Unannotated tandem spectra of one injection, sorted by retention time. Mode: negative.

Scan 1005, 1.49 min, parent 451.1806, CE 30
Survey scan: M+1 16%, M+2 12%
# W, up to 8%
203.1262, 436.3497
# M, 8 to 33%
277.2164
# S, over 33%
154.9456, 172.9562

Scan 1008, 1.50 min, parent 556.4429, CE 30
# S, over 33%
84.7848, 89.5574, 114.4866, 200.6495, 257.2386, 277.2161, 278.2190

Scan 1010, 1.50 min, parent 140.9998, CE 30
# S, over 33%
73.1069, 74.9509, 78.0101, 101.0538

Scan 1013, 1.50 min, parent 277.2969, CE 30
# S, over 33%
259.2055

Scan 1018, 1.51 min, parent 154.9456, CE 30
# S, over 33%
154.9456

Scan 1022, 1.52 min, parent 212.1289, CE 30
# W, up to 8%
134.0261, 198.1400
# M, 8 to 33%
92.0489, 136.0419, 156.0107
# S, over 33%
140.9997, 146.0957, 148.1114

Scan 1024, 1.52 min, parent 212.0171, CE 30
# M, 8 to 33%
92.0489, 136.0421, 156.0107
# S, over 33%
140.9998, 146.0958, 148.1114

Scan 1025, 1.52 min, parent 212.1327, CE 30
# W, up to 8%
134.0264
# M, 8 to 33%
92.0488, 136.0419, 156.0106
# S, over 33%
140.9998, 146.0957, 148.1115

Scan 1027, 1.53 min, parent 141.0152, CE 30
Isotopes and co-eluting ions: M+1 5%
# S, over 33%
73.0237, 85.4230

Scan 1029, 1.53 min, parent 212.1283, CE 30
# W, up to 8%
134.0262
# M, 8 to 33%
136.0423, 156.0106
# S, over 33%
92.0489, 140.9998, 146.0957, 148.1114

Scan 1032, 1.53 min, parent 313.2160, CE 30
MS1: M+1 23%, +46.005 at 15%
# W, up to 8%
78.3019
# S, over 33%
313.2158

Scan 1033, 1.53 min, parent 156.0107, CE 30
# W, up to 8%
78.9720, 79.9794
# S, over 33%
92.0488, 156.0107

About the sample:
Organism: Homo sapiens
Mass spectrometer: Thermo Q Exactive Plus Orbitrap
Preparation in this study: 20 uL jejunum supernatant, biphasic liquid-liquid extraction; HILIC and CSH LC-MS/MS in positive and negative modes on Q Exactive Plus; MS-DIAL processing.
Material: jejunum lumen supernatant
Time: time point 8
Method: CSH, negative mode
Run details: factor: Time point 8
Data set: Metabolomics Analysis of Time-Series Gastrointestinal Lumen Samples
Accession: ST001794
